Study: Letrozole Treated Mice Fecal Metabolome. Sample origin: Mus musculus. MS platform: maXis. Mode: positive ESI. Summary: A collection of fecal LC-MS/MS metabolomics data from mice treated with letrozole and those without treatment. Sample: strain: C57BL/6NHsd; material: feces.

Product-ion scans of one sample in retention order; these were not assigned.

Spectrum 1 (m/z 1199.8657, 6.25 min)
W (0-5%):
434.2936, 810.5760, 417.2870
M (5-25%):
433.2900, 416.2836, 809.5775
S (25-60%):
808.5746
Vs (60-100%):
807.5716, 415.2798

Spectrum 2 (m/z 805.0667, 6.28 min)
W (0-5%):
434.2923, 609.9208, 411.3293, 785.5869, 376.2884
M (5-25%):
608.9190, 357.2766, 416.2831, 410.3241, 609.4206, 375.2880, 358.2792
S (25-60%):
433.2900, 608.4188
Vs (60-100%):
415.2797

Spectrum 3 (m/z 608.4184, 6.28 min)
W (0-5%):
403.2641, 599.4074, 412.2714, 431.2448, 450.2599, 412.7750, 590.4045, 359.2860, 394.2588
M (5-25%):
608.4202, 337.1020, 449.2562, 599.9168, 421.2762, 339.2701, 467.2712
S (25-60%):
358.2802
Vs (60-100%):
357.2765

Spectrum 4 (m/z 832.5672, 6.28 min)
W (0-5%):
423.2634, 437.2601, 442.2794, 268.2614, 357.2769, 435.7534, 155.0049, 380.2311, 436.2641, 216.0603, 358.2785
M (5-25%):
441.2789, 300.2584, 379.2214
S (25-60%):
422.2660
Vs (60-100%):
440.2748, 299.2552

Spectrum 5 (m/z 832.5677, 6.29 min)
W (0-5%):
442.2856, 268.2634, 440.3564, 357.2665, 439.2542, 216.0646, 436.2612, 444.2126
M (5-25%):
300.2568, 423.2744, 437.2652, 379.2220
S (25-60%):
299.2556, 441.2777, 422.2678
Vs (60-100%):
440.2740

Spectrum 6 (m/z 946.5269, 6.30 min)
M (5-25%):
946.5280, 438.2356
S (25-60%):
716.3977, 717.4036, 462.2391, 525.3068, 412.2240, 578.3017, 832.4634, 428.2524, 718.3937, 603.3149, 640.3638, 541.3325
Vs (60-100%):
577.2972, 831.4656, 263.1369, 569.3266

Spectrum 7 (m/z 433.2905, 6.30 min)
M (5-25%):
357.2744, 429.2315, 416.2770, 379.2408, 414.2579, 215.1765, 249.1798, 358.2759, 235.1638, 107.0811, 397.2550, 247.1727, 396.2344
S (25-60%):
413.2370, 433.2882, 395.2224
Vs (60-100%):
415.2774, 431.2449

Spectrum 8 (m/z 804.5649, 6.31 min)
W (0-5%):
608.9184, 410.3179, 358.2800, 373.2742, 434.2941, 608.4106
M (5-25%):
414.2679, 408.3082, 409.3116, 433.2905, 357.2750, 416.2811
S (25-60%):
415.2775
Vs (60-100%):
413.2642

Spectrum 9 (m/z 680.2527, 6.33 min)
W (0-5%):
339.1089, 367.2432, 367.1403
M (5-25%):
366.1367, 338.1080
S (25-60%):
337.1037
Vs (60-100%):
365.1350

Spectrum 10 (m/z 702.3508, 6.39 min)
M (5-25%):
365.1312, 163.0716, 147.1127, 336.1334, 387.2134, 684.3262, 655.0579, 214.1189, 498.1597, 337.1076, 484.2496, 537.2837, 163.0473, 525.3226, 514.3063, 397.3380, 335.1280
Vs (60-100%):
702.3506

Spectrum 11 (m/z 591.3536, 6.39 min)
M (5-25%):
188.1388, 229.1542, 223.1313, 355.2635, 275.1403, 277.1858, 250.1191, 265.0058, 480.2302, 357.6974, 181.0483, 225.1329, 187.0098
S (25-60%):
363.2041, 337.1017, 336.2124
Vs (60-100%):
335.2106, 222.1276

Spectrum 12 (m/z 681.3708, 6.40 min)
W (0-5%):
367.1403, 367.2407
M (5-25%):
366.1364, 338.1047
S (25-60%):
337.1034
Vs (60-100%):
365.1339

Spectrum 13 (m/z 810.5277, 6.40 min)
M (5-25%):
195.9930, 300.2985, 627.3210, 459.3711, 351.2773, 359.2037, 496.2598, 641.9150, 497.3528, 183.0937, 516.2464, 702.1152, 293.2022, 408.2374, 482.2290, 571.8750
S (25-60%):
337.0995
Vs (60-100%):
810.5238

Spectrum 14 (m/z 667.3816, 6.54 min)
W (0-5%):
351.2513, 339.0440, 191.1052
M (5-25%):
338.1079, 354.2671, 353.0798, 365.1325, 371.2947, 351.1221, 515.3204, 234.9695, 172.1335, 458.0848, 164.9186, 98.9669, 161.1294
S (25-60%):
353.2624
Vs (60-100%):
337.1043

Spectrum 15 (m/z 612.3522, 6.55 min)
M (5-25%):
163.0563, 369.2759, 209.0596, 610.4396, 371.2946, 254.1915, 297.1620, 337.1030, 245.1891, 149.0909, 410.2690, 158.0510, 401.1188, 194.0220, 583.1400
S (25-60%):
208.0575, 190.0462
Vs (60-100%):
162.0520

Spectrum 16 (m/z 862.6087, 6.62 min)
M (5-25%):
189.1102, 455.2869, 117.0886, 291.2118, 457.3203, 816.0767, 353.2236, 859.5164, 155.0056, 305.1891, 307.1263, 364.2393, 331.2527, 383.2265
S (25-60%):
175.1279, 247.1493, 862.6109
Vs (60-100%):
131.0663

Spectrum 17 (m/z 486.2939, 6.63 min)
M (5-25%):
365.1266, 441.2336, 445.2957, 314.2748, 147.1123, 85.0985, 251.1284, 427.3285, 445.2286, 185.1235, 337.1073, 291.2181, 365.1628, 155.0081, 202.1523, 260.9457, 461.2138
Vs (60-100%):
313.2709

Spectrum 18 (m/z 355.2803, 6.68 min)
M (5-25%):
197.0366, 105.0666, 355.2829, 243.1700, 257.0728, 137.0906, 307.1863, 119.0864, 151.0344, 339.2087, 340.2283, 179.1247, 244.1392, 353.2774, 256.0364, 159.0831, 188.0844
Vs (60-100%):
179.0301

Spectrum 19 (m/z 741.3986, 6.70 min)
W (0-5%):
339.1080, 295.2336, 337.1649, 428.2765
M (5-25%):
338.1073, 427.2786
Vs (60-100%):
337.1031

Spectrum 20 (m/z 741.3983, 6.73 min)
M (5-25%):
351.2513, 427.2855, 338.1129, 413.2184, 350.1551, 339.1237, 408.1321, 266.1530, 225.0785, 237.2511, 406.7355, 428.2751, 116.0810, 460.2373, 739.7571, 457.7994, 253.1459
Vs (60-100%):
337.1034

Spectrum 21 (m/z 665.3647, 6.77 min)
W (0-5%):
353.2538, 319.2265, 353.0742, 365.1344, 339.1320
M (5-25%):
338.1083
S (25-60%):
337.1012, 352.2506
Vs (60-100%):
351.2476

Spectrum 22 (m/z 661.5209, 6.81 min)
W (0-5%):
659.2436
M (5-25%):
351.2485, 280.2342, 365.1335, 261.2175, 347.2484, 161.1314, 349.2310, 133.0980, 262.2236, 119.0809, 281.2349, 338.1013, 351.2035, 109.0908
S (25-60%):
337.1014, 297.2400
Vs (60-100%):
279.2285

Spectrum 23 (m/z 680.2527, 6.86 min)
W (0-5%):
279.2276, 367.1404
M (5-25%):
366.1388, 338.1070
S (25-60%):
337.1028
Vs (60-100%):
365.1333

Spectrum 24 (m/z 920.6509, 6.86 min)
M (5-25%):
305.1939, 233.1715, 337.1026, 103.0792, 445.2704, 720.4534, 510.3325, 543.0508, 247.1480, 512.5602, 460.2775, 365.1292, 438.2882, 649.3301
S (25-60%):
363.2391, 175.1315, 189.1117
Vs (60-100%):
131.0650

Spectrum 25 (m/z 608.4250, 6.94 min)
M (5-25%):
338.1045, 365.1346, 517.1616, 550.2531, 280.2551, 217.9840, 410.7603, 549.2645, 293.2187, 319.2262, 312.1450, 147.1106, 152.0564, 164.9100, 456.3557, 149.0560
S (25-60%):
131.0632
Vs (60-100%):
337.1028

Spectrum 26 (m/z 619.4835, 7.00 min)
M (5-25%):
358.2494, 339.2340, 337.1007, 322.2446, 619.4833, 281.2430, 245.2241, 301.2528, 283.2406, 263.2330, 165.1225, 284.2433, 337.2002, 322.2104, 359.2400, 230.0423
Vs (60-100%):
321.2379, 357.2477

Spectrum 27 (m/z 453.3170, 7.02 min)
M (5-25%):
137.0578, 337.2077, 149.0532, 115.0342, 123.0393, 119.0827, 121.0967, 124.1205, 336.2201, 132.0890, 231.1857, 113.0941, 149.1266, 354.1821, 321.2111, 361.2638, 159.0812
Vs (60-100%):
453.3138

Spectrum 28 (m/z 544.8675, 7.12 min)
M (5-25%):
117.0865, 377.2117, 175.1272, 542.6918, 380.7328, 296.1800, 164.9189, 147.0849, 233.0770, 289.2094, 472.1218, 200.2287, 217.1225, 106.0437, 399.2479, 251.1306, 503.3101
Vs (60-100%):
337.1025

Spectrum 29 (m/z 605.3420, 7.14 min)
W (0-5%):
365.1297, 292.2313, 283.1245, 199.1119
M (5-25%):
338.1043, 291.2271
Vs (60-100%):
337.1030

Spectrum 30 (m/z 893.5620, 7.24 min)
M (5-25%):
485.3105, 490.2529
S (25-60%):
489.2516, 488.2558
Vs (60-100%):
487.2537
